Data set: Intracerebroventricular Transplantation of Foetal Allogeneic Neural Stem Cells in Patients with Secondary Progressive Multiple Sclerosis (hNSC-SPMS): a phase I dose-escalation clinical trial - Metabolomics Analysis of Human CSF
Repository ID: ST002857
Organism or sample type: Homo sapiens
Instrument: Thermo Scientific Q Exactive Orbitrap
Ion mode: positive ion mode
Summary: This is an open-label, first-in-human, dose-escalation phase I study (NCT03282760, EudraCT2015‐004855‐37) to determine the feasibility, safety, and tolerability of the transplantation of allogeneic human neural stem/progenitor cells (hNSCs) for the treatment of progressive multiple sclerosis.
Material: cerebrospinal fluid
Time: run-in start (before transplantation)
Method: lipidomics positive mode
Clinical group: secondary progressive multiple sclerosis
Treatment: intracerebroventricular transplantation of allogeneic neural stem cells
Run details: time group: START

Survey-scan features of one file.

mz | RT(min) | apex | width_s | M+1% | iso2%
223.1213 | 3.00 | 2.8e4 | 42 | - | -
166.0516 | 3.00 | 2.2e4 | 22 | - | -
474.2685 | 3.00 | 2.1e4 | 13 | - | -
282.2794 | 3.00 | 2.1e4 | 8 | - | -
305.1104 | 3.00 | 2.0e4 | 14 | - | -
183.0482 | 3.00 | 1.8e4 | 12 | - | -
221.1235 | 3.03 | 1.9e5 | 72 | - | -
303.0778 | 3.03 | 5.6e4 | 34 | - | -
261.1205 | 3.03 | 4.5e4 | 47 | - | -
167.0486 | 3.03 | 2.6e4 | 37 | - | -
204.9937 | 3.03 | 2.0e4 | 17 | - | -
325.0235 | 3.03 | 1.8e4 | 9 | - | -
760.5850 | 3.05 | 1.2e5 | 5 | - | -
220.0944 | 3.05 | 5.3e4 | 48 | - | -
142.0350 | 3.05 | 4.2e4 | 71 | - | -
227.0562 | 3.05 | 2.3e4 | 12 | - | -
177.0436 | 3.07 | 1.2e5 | 48 | - | -
241.0360 | 3.07 | 7.5e4 | 47 | - | -
326.0938 | 3.07 | 7.3e4 | 34 | 32 | 29
342.0714 | 3.07 | 7.2e4 | 38 | - | -
261.1551 | 3.07 | 6.6e4 | 48 | - | -
176.9832 | 3.07 | 5.7e4 | 61 | - | -
158.0490 | 3.07 | 5.2e4 | 47 | - | -
179.0766 | 3.07 | 3.7e4 | 48 | - | -
360.0440 | 3.07 | 3.0e4 | 34 | - | -
206.0277 | 3.07 | 2.8e4 | 31 | - | -
180.9785 | 3.07 | 2.5e4 | 27 | - | -
285.0667 | 3.07 | 2.0e4 | 18 | - | -
169.0973 | 3.07 | 1.8e4 | 17 | - | -
246.1372 | 3.09 | 1.5e5 | 66 | - | -
227.1060 | 3.09 | 3.6e4 | 51 | - | -
184.0569 | 3.09 | 3.5e4 | 43 | - | -
322.9901 | 3.09 | 2.8e4 | 33 | - | -
459.2855 | 3.09 | 2.8e4 | 50 | - | -
279.0876 | 3.09 | 2.7e4 | 47 | - | -
319.0918 | 3.09 | 2.3e4 | 22 | - | -
237.0646 | 3.09 | 1.9e4 | 30 | - | -
199.0014 | 3.11 | 2.7e5 | 69 | - | -
345.1248 | 3.11 | 2.5e5 | 37 | 30 | -
361.1023 | 3.11 | 1.5e5 | 37 | 25 | 13
140.9858 | 3.11 | 1.0e5 | 91 | - | -
367.0704 | 3.11 | 5.9e4 | 35 | - | -
158.0127 | 3.11 | 5.7e4 | 55 | - | -
301.0448 | 3.11 | 4.8e4 | 39 | - | -
361.0417 | 3.11 | 3.9e4 | 39 | - | -
241.1227 | 3.11 | 3.7e4 | 51 | - | -
219.1271 | 3.11 | 3.5e4 | 42 | - | -
303.1141 | 3.11 | 3.3e4 | 29 | - | -
172.9758 | 3.11 | 3.1e4 | 57 | - | -
380.0728 | 3.11 | 2.4e4 | 30 | - | -
172.0970 | 3.11 | 2.3e4 | 38 | - | -
187.0566 | 3.11 | 2.1e4 | 12 | - | -
220.0336 | 3.11 | 1.8e4 | 21 | - | -
218.1066 | 3.13 | 1.1e5 | 56 | - | -
175.0643 | 3.13 | 5.3e4 | 52 | - | -
216.0910 | 3.13 | 4.1e4 | 50 | - | -
222.0051 | 3.13 | 3.2e4 | 46 | - | -
221.1600 | 3.13 | 3.2e4 | 43 | - | -
201.0025 | 3.13 | 2.9e4 | 39 | - | -
200.0345 | 3.13 | 2.6e4 | 37 | - | -
208.1335 | 3.13 | 1.9e4 | 17 | - | -
265.1682 | 3.16 | 1.3e5 | 47 | - | -
319.0554 | 3.16 | 5.3e4 | 39 | - | -
345.0997 | 3.16 | 4.8e4 | 38 | - | -
237.1011 | 3.16 | 4.6e4 | 55 | - | -
201.0974 | 3.16 | 4.5e4 | 46 | - | -
610.1841 | 3.16 | 2.9e4 | 34 | - | -
258.1382 | 3.16 | 2.8e4 | 42 | - | -
195.0543 | 3.16 | 2.1e4 | 21 | - | -
154.1229 | 3.16 | 1.9e4 | 23 | - | -
512.4165 | 3.16 | 1.7e4 | 9 | - | -
750.5587 | 3.18 | 1.4e5 | 8 | 44 | -
680.4805 | 3.18 | 8.2e4 | 8 | 47 | -
143.0552 | 3.18 | 6.1e4 | 47 | - | -
200.9968 | 3.20 | 1.1e5 | 65 | - | -
247.1141 | 3.20 | 6.7e4 | 42 | - | -
764.5743 | 3.20 | 5.5e4 | 9 | 55 | -
200.0960 | 3.20 | 4.2e4 | 46 | - | -
279.1119 | 3.20 | 4.0e4 | 47 | - | -
242.1238 | 3.20 | 2.7e4 | 39 | - | -
222.1239 | 3.20 | 2.5e4 | 40 | - | -
568.5667 | 3.20 | 2.2e4 | 5 | - | -
550.6290 | 3.22 | 1.4e5 | 9 | 43 | -
512.5043 | 3.22 | 7.2e4 | 8 | - | -
228.0829 | 3.22 | 3.0e4 | 37 | - | -
377.0799 | 3.22 | 2.6e4 | 29 | - | -
319.0176 | 3.22 | 2.5e4 | 22 | - | -
140.9958 | 3.22 | 2.2e4 | 46 | - | -
201.1085 | 3.22 | 2.1e4 | 40 | - | -
372.3194 | 3.22 | 1.7e4 | 7 | - | -
237.1376 | 3.24 | 6.0e4 | 52 | - | -
177.0800 | 3.24 | 4.8e4 | 47 | - | -
185.0859 | 3.24 | 4.2e4 | 42 | - | -
217.1113 | 3.24 | 3.2e4 | 42 | - | -
260.0919 | 3.24 | 2.1e4 | 17 | - | -
198.9893 | 3.24 | 2.0e4 | 26 | - | -
348.0990 | 3.24 | 1.7e4 | 21 | - | -
203.0340 | 3.27 | 2.7e4 | 40 | - | -
317.0222 | 3.27 | 1.9e4 | 10 | - | -
219.0303 | 3.29 | 2.2e5 | 56 | - | -
203.0880 | 3.29 | 1.4e5 | 44 | - | -
204.0903 | 3.29 | 5.1e4 | 50 | - | -
551.5036 | 3.29 | 4.1e4 | 7 | - | -
244.1145 | 3.29 | 3.3e4 | 43 | - | -
266.1449 | 3.29 | 2.7e4 | 43 | - | -
205.0672 | 3.29 | 2.2e4 | 33 | - | -
381.2978 | 3.29 | 2.0e4 | 13 | - | -
346.1014 | 3.29 | 2.0e4 | 16 | - | -
279.1481 | 3.31 | 1.9e5 | 50 | 14 | -
263.1454 | 3.31 | 1.1e5 | 48 | - | -
540.5355 | 3.31 | 1.1e5 | 8 | - | -
260.1536 | 3.31 | 7.8e4 | 47 | - | -
183.0617 | 3.31 | 5.3e4 | 51 | - | -
219.0655 | 3.31 | 4.8e4 | 47 | - | -
379.0750 | 3.31 | 2.6e4 | 26 | - | -
160.0456 | 3.31 | 2.3e4 | 40 | - | -
266.1716 | 3.31 | 2.0e4 | 29 | - | -
244.0608 | 3.33 | 3.9e4 | 44 | - | -
277.1689 | 3.33 | 3.4e4 | 44 | - | -
597.0109 | 3.33 | 3.1e4 | 57 | - | -
221.1347 | 3.33 | 2.5e4 | 26 | - | -
282.2793 | 3.33 | 2.4e4 | 91 | - | -
361.0774 | 3.33 | 2.2e4 | 29 | - | -
217.0751 | 3.33 | 2.2e4 | 33 | - | -
239.1261 | 3.33 | 2.2e4 | 30 | - | -
187.0564 | 3.33 | 2.1e4 | 9 | - | -
579.5350 | 3.35 | 9.4e4 | 7 | - | -
614.5721 | 3.35 | 8.7e4 | 7 | - | -
235.1220 | 3.35 | 5.7e4 | 50 | - | -
243.1191 | 3.35 | 4.9e4 | 47 | - | -
601.4871 | 3.37 | 3.9e4 | 33 | - | -
221.0988 | 3.37 | 2.5e4 | 31 | - | -
568.5666 | 3.40 | 5.8e4 | 7 | - | -
656.5824 | 3.40 | 5.1e4 | 5 | - | -
279.1845 | 3.40 | 4.0e4 | 48 | - | -
205.0859 | 3.40 | 3.7e4 | 133 | - | -
642.6032 | 3.42 | 6.8e4 | 7 | - | -
607.5660 | 3.42 | 6.6e4 | 7 | - | -
363.1567 | 3.42 | 4.7e4 | 50 | - | -
341.3053 | 3.42 | 4.6e4 | 40 | - | -
263.0917 | 3.42 | 4.6e4 | 50 | - | -
471.2145 | 3.42 | 4.3e4 | 72 | - | -
155.9955 | 3.42 | 2.4e4 | 37 | - | -
157.9747 | 3.42 | 2.4e4 | 47 | - | -
647.4589 | 3.44 | 1.3e5 | 7 | 53 | -
764.5738 | 3.44 | 2.3e4 | 34 | - | -
236.0727 | 3.44 | 2.3e4 | 27 | - | -
433.0048 | 3.46 | 6.7e4 | 104 | - | -
515.0080 | 3.46 | 6.3e4 | 63 | - | -
1054.2972 | 3.46 | 5.5e4 | 4 | 95 | -
684.6137 | 3.46 | 4.8e4 | 5 | - | -
265.1435 | 3.46 | 3.1e4 | 117 | - | -
180.0453 | 3.46 | 2.2e4 | 25 | - | -
353.2667 | 3.46 | 1.9e4 | 10 | - | -
239.1009 | 3.46 | 1.7e4 | 10 | - | -
423.2142 | 3.48 | 1.1e5 | 95 | - | -
1128.3163 | 3.48 | 6.7e4 | 9 | 103 | 110
738.5915 | 3.48 | 4.0e4 | 18 | - | -
279.1231 | 3.48 | 3.1e4 | 47 | - | -
316.9204 | 3.48 | 2.8e4 | 83 | - | -
457.1536 | 3.48 | 2.2e4 | 25 | - | -
441.2250 | 3.50 | 2.1e5 | 72 | - | -
266.1198 | 3.50 | 2.8e4 | 39 | - | -
259.0968 | 3.50 | 2.7e4 | 40 | - | -
643.2110 | 3.50 | 1.9e4 | 7 | - | -
186.1126 | 3.50 | 1.8e4 | 29 | - | -
279.2321 | 3.50 | 1.8e4 | 12 | - | -
660.6141 | 3.53 | 1.4e5 | 16 | 49 | 16
489.2251 | 3.53 | 1.2e5 | 61 | 32 | -
727.6815 | 3.53 | 8.4e4 | 21 | 57 | -
1203.3356 | 3.53 | 5.6e4 | 7 | 110 | -
203.0627 | 3.53 | 2.6e4 | 39 | - | -
496.3403 | 3.53 | 2.3e4 | 18 | - | -
249.2537 | 3.53 | 1.9e4 | 13 | - | -
503.1079 | 3.53 | 1.9e4 | 12 | - | -
452.3948 | 3.53 | 1.8e4 | 31 | - | -
1277.3555 | 3.55 | 4.8e4 | 10 | 115 | -
562.9296 | 3.55 | 3.7e4 | 50 | - | -
381.1673 | 3.57 | 1.9e5 | 55 | 25 | -
530.9820 | 3.57 | 8.2e4 | 102 | - | -
546.9558 | 3.57 | 6.5e4 | 55 | - | -
674.6295 | 3.57 | 5.3e4 | 18 | 59 | -
740.6763 | 3.57 | 4.1e4 | 5 | - | -
699.6502 | 3.57 | 3.4e4 | 13 | - | -
685.6359 | 3.57 | 3.2e4 | 21 | - | -
424.2176 | 3.57 | 2.8e4 | 82 | - | -
694.9876 | 3.57 | 2.6e4 | 91 | - | -
657.6050 | 3.57 | 2.2e4 | 9 | - | -
483.2720 | 3.59 | 8.3e4 | 97 | - | -
168.1132 | 3.59 | 1.7e4 | 22 | - | -
768.7072 | 3.61 | 6.3e4 | 8 | - | -
782.7229 | 3.64 | 6.6e4 | 7 | - | -
804.7108 | 3.64 | 6.3e4 | 16 | 60 | 34
964.7382 | 3.64 | 3.5e4 | 12 | - | -
531.2723 | 3.64 | 2.9e4 | 70 | - | -
199.1442 | 3.64 | 1.8e4 | 35 | - | -
769.6739 | 3.66 | 1.4e5 | 16 | 66 | 26
796.7384 | 3.66 | 1.1e5 | 7 | 53 | -
810.7540 | 3.66 | 7.9e4 | 7 | 53 | -
822.7540 | 3.66 | 4.2e4 | 10 | - | -
848.7695 | 3.66 | 3.5e4 | 7 | - | -
257.2668 | 3.68 | 2.1e5 | 89 | - | -
284.9724 | 3.68 | 2.1e5 | 51 | - | -
824.7698 | 3.68 | 1.1e5 | 7 | 51 | -
202.9694 | 3.68 | 8.2e4 | 46 | - | -
442.2284 | 3.68 | 5.8e4 | 53 | - | -
218.9434 | 3.68 | 4.3e4 | 43 | - | -
340.3485 | 3.68 | 4.3e4 | 89 | - | -
366.9756 | 3.68 | 3.8e4 | 95 | - | -
136.9402 | 3.68 | 3.7e4 | 39 | - | -
261.1485 | 3.68 | 3.2e4 | 100 | - | -
351.0016 | 3.68 | 3.1e4 | 37 | - | -
156.0422 | 3.68 | 3.1e4 | 31 | - | -
559.4939 | 3.68 | 2.9e4 | 54 | - | -
415.1522 | 3.68 | 2.9e4 | 80 | - | -
424.3635 | 3.68 | 2.2e4 | 68 | - | -
498.2488 | 3.68 | 1.8e4 | 44 | - | -
367.3766 | 3.68 | 1.8e4 | 44 | - | -
448.9786 | 3.70 | 8.7e4 | 98 | - | -
902.8162 | 3.70 | 5.4e4 | 10 | 66 | -
850.7849 | 3.70 | 4.4e4 | 9 | - | -
838.7856 | 3.70 | 4.1e4 | 9 | - | -
612.9849 | 3.70 | 4.0e4 | 52 | - | -
876.8006 | 3.70 | 3.7e4 | 9 | - | -
628.9588 | 3.70 | 2.8e4 | 94 | - | -
382.9495 | 3.70 | 2.6e4 | 81 | - | -
453.2249 | 3.70 | 2.6e4 | 40 | - | -
208.1334 | 3.70 | 2.2e4 | 33 | - | -
252.1310 | 3.70 | 1.6e4 | 26 | - | -
300.9464 | 3.72 | 9.4e4 | 48 | - | -
464.9527 | 3.72 | 7.0e4 | 56 | - | -
968.7698 | 3.72 | 6.4e4 | 7 | 65 | -
852.8005 | 3.72 | 5.7e4 | 5 | - | -
312.3261 | 3.72 | 3.4e4 | 106 | - | -
480.9266 | 3.72 | 3.1e4 | 44 | - | -
394.3462 | 3.72 | 2.2e4 | 64 | - | -
206.1751 | 3.72 | 1.7e4 | 14 | - | -
212.1646 | 3.72 | 1.6e4 | 13 | - | -
880.8322 | 3.77 | 2.9e4 | 8 | - | -
547.2250 | 3.77 | 2.1e4 | 52 | - | -
212.1284 | 3.77 | 1.9e4 | 12 | - | -
972.8989 | 3.79 | 8.3e4 | 14 | 72 | 36
252.1674 | 3.79 | 5.3e4 | 80 | - | -
202.1802 | 3.79 | 3.2e4 | 63 | - | -
144.1384 | 3.79 | 1.7e4 | 34 | - | -
1286.1871 | 3.79 | 1.6e4 | 18 | - | -
431.2430 | 3.81 | 1.2e5 | 85 | 27 | -
937.8608 | 3.81 | 1.0e5 | 16 | 77 | 39
200.1282 | 3.81 | 1.4e4 | 14 | - | -
503.1079 | 3.81 | 1.4e4 | 5 | - | -
285.2982 | 3.83 | 1.6e5 | 82 | 11 | -
311.3139 | 3.83 | 2.6e4 | 73 | - | -
1116.9961 | 3.83 | 2.4e4 | 13 | 88 | -
414.1854 | 3.83 | 1.9e4 | 36 | - | -
168.0373 | 3.83 | 1.8e4 | 17 | - | -
340.3578 | 3.83 | 1.8e4 | 36 | - | -
297.2902 | 3.83 | 1.7e4 | 29 | - | -
439.1884 | 3.83 | 1.5e4 | 16 | - | -
556.4421 | 3.83 | 1.4e4 | 20 | - | -
546.4001 | 3.83 | 1.4e4 | 9 | - | -
604.3271 | 3.85 | 1.8e4 | 12 | - | -
201.1599 | 3.85 | 1.8e4 | 40 | - | -
508.2902 | 3.87 | 1.3e4 | 12 | - | -
316.3212 | 3.92 | 4.2e4 | 51 | - | -
142.1228 | 3.92 | 2.3e4 | 89 | - | -
454.2363 | 3.92 | 1.8e4 | 38 | - | -
792.9644 | 3.94 | 1.9e4 | 9 | - | -
752.4010 | 3.94 | 1.3e4 | 7 | - | -
162.1489 | 3.94 | 1.1e4 | 12 | - | -
245.0564 | 3.96 | 1.4e4 | 10 | - | -
594.1582 | 3.96 | 1.4e4 | 9 | - | -
205.0038 | 3.98 | 3.7e4 | 81 | - | -
225.2090 | 3.98 | 1.7e4 | 13 | - | -
378.2180 | 4.00 | 7.5e4 | 86 | - | -
401.1595 | 4.00 | 1.6e4 | 12 | - | -
258.2704 | 4.03 | 1.9e4 | 36 | - | -
189.0911 | 4.03 | 1.5e4 | 17 | - | -
344.3524 | 4.05 | 2.2e4 | 31 | - | -
762.4571 | 4.07 | 2.3e4 | 66 | - | -
643.2110 | 4.07 | 1.3e4 | 8 | - | -
449.2733 | 4.09 | 3.3e4 | 81 | - | -
240.2323 | 4.09 | 1.5e4 | 27 | - | -
188.1281 | 4.11 | 1.7e4 | 7 | - | -
374.2326 | 4.11 | 1.6e4 | 20 | - | -
546.4002 | 4.11 | 1.5e4 | 8 | - | -
256.0461 | 4.13 | 1.5e4 | 23 | - | -
394.1797 | 4.16 | 5.1e4 | 86 | - | -
208.1333 | 4.16 | 1.8e4 | 20 | - | -
777.2336 | 4.16 | 1.7e4 | 14 | - | -
549.2353 | 4.16 | 1.3e4 | 10 | - | -
412.1885 | 4.18 | 5.3e4 | 60 | 32 | -
160.0456 | 4.18 | 2.5e4 | 59 | - | -
201.0720 | 4.18 | 2.4e4 | 51 | - | -
433.3312 | 4.18 | 1.6e4 | 31 | - | -
300.1675 | 4.18 | 1.6e4 | 21 | - | -
186.1126 | 4.18 | 1.5e4 | 20 | - | -
168.0373 | 4.18 | 1.2e4 | 10 | - | -
519.3435 | 4.20 | 1.5e4 | 8 | - | -
220.1031 | 4.22 | 4.4e4 | 59 | - | -
595.2024 | 4.22 | 1.6e4 | 18 | - | -
341.1749 | 4.24 | 8.5e4 | 89 | - | -
437.1388 | 4.24 | 3.9e4 | 55 | - | -
471.0891 | 4.24 | 1.4e4 | 14 | - | -
192.1098 | 4.27 | 6.3e4 | 83 | - | -
173.0962 | 4.27 | 4.8e4 | 83 | - | -
227.0833 | 4.27 | 2.4e4 | 72 | - | -
479.1857 | 4.27 | 1.6e4 | 22 | - | -
383.2218 | 4.29 | 2.9e4 | 74 | - | -
284.1858 | 4.29 | 2.5e4 | 66 | - | -
221.0873 | 4.29 | 1.9e4 | 29 | - | -
396.1750 | 4.29 | 1.7e4 | 34 | - | -
448.2695 | 4.31 | 1.1e5 | 85 | - | -
360.2078 | 4.31 | 6.4e4 | 94 | - | -
438.2758 | 4.31 | 5.0e4 | 81 | - | -
184.1698 | 4.31 | 4.2e4 | 93 | - | -
477.1891 | 4.31 | 3.9e4 | 55 | - | -
468.2653 | 4.31 | 2.9e4 | 78 | - | -
528.3228 | 4.31 | 1.9e4 | 35 | - | -
169.1700 | 4.33 | 2.7e5 | 91 | - | -
660.3530 | 4.33 | 7.1e4 | 80 | - | -
278.1277 | 4.33 | 4.5e4 | 47 | - | -
290.2690 | 4.33 | 4.1e4 | 108 | - | -
549.2349 | 4.33 | 1.9e4 | 9 | - | -
198.1490 | 4.33 | 1.9e4 | 55 | - | -
185.0858 | 4.33 | 1.5e4 | 8 | - | -
274.2741 | 4.35 | 6.8e4 | 108 | - | -
261.1300 | 4.35 | 1.8e4 | 27 | - | -
176.0233 | 4.35 | 1.7e4 | 14 | - | -
202.0925 | 4.37 | 2.9e5 | 53 | - | -
262.1501 | 4.37 | 2.4e5 | 51 | - | -
396.2287 | 4.37 | 8.9e4 | 86 | - | -
225.1962 | 4.37 | 6.2e4 | 98 | - | -
264.1476 | 4.37 | 5.0e4 | 49 | - | -
413.2323 | 4.37 | 3.7e4 | 86 | - | -
575.3200 | 4.37 | 3.0e4 | 78 | - | -
259.0967 | 4.37 | 2.5e4 | 52 | - | -
238.1055 | 4.37 | 2.0e4 | 42 | - | -
519.3433 | 4.37 | 2.0e4 | 18 | - | -
794.4468 | 4.37 | 2.0e4 | 61 | - | -
379.1306 | 4.37 | 1.9e4 | 60 | - | -
421.2501 | 4.37 | 1.9e4 | 52 | - | -
222.1237 | 4.37 | 1.6e4 | 5 | - | -
526.2822 | 4.40 | 3.1e4 | 77 | - | -
538.3166 | 4.40 | 2.9e4 | 83 | - | -
469.0926 | 4.40 | 2.6e4 | 56 | - | -
303.0777 | 4.40 | 2.2e4 | 22 | - | -
419.2069 | 4.40 | 2.0e4 | 63 | - | -
239.1008 | 4.40 | 2.0e4 | 17 | - | -
614.4836 | 4.40 | 1.7e4 | 55 | - | -
223.1211 | 4.40 | 1.4e4 | 8 | - | -
251.1642 | 4.42 | 3.0e5 | 91 | - | -
441.1758 | 4.42 | 4.9e4 | 44 | - | -
204.1167 | 4.42 | 2.6e4 | 35 | - | -
237.0409 | 4.42 | 2.4e4 | 47 | - | -
220.1395 | 4.42 | 2.3e4 | 36 | - | -
342.1782 | 4.42 | 2.2e4 | 68 | - | -
401.1960 | 4.42 | 1.9e4 | 50 | - | -
131.1626 | 4.42 | 1.7e4 | 23 | - | -
212.1284 | 4.42 | 1.6e4 | 8 | - | -
247.0508 | 4.44 | 2.5e5 | 74 | - | -
135.0805 | 4.44 | 1.2e5 | 85 | - | -
397.1419 | 4.44 | 2.5e4 | 81 | - | -
279.2319 | 4.44 | 1.7e4 | 44 | - | -
290.0816 | 4.46 | 9.8e4 | 69 | - | -
220.1696 | 4.46 | 2.0e4 | 70 | - | -
226.1439 | 4.46 | 1.7e4 | 16 | - | -
226.1802 | 4.48 | 4.9e4 | 100 | - | -
302.3054 | 4.48 | 2.5e4 | 70 | - | -
141.1387 | 4.50 | 1.1e5 | 89 | - | -
420.2463 | 4.50 | 1.1e5 | 82 | - | -
299.1643 | 4.50 | 6.8e4 | 83 | - | -
271.0507 | 4.50 | 6.0e4 | 72 | - | -
204.0199 | 4.50 | 4.4e4 | 77 | - | -
720.4102 | 4.50 | 4.4e4 | 81 | 46 | -
170.1541 | 4.50 | 4.2e4 | 103 | - | -
501.2333 | 4.50 | 3.8e4 | 39 | - | -
263.1521 | 4.50 | 3.7e4 | 46 | - | -
158.1541 | 4.50 | 2.4e4 | 68 | - | -
265.1245 | 4.50 | 1.9e4 | 12 | - | -
208.1334 | 4.50 | 1.7e4 | 20 | - | -
478.2809 | 4.53 | 6.4e4 | 86 | - | -
228.0197 | 4.53 | 5.5e4 | 82 | - | -
490.3165 | 4.53 | 3.5e4 | 91 | - | -
661.3578 | 4.53 | 2.8e4 | 74 | - | -
198.1854 | 4.53 | 2.5e4 | 78 | - | -
248.0348 | 4.53 | 2.3e4 | 70 | - | -
706.2107 | 4.53 | 1.8e4 | 9 | - | -
461.2899 | 4.55 | 1.4e5 | 91 | 33 | -
167.1544 | 4.55 | 8.6e4 | 161 | - | -
642.3426 | 4.55 | 7.1e4 | 81 | - | -
257.1684 | 4.55 | 3.8e4 | 123 | - | -
420.2648 | 4.55 | 3.1e4 | 86 | - | -
444.1506 | 4.55 | 2.4e4 | 49 | - | -
241.1733 | 4.55 | 2.1e4 | 66 | - | -
552.2089 | 4.55 | 1.8e4 | 14 | - | -
467.2623 | 4.57 | 1.4e5 | 85 | - | -
401.2323 | 4.57 | 3.3e4 | 86 | - | -
734.3895 | 4.57 | 2.7e4 | 69 | - | -
248.0507 | 4.57 | 2.0e4 | 59 | - | -
200.1282 | 4.57 | 2.0e4 | 14 | - | -
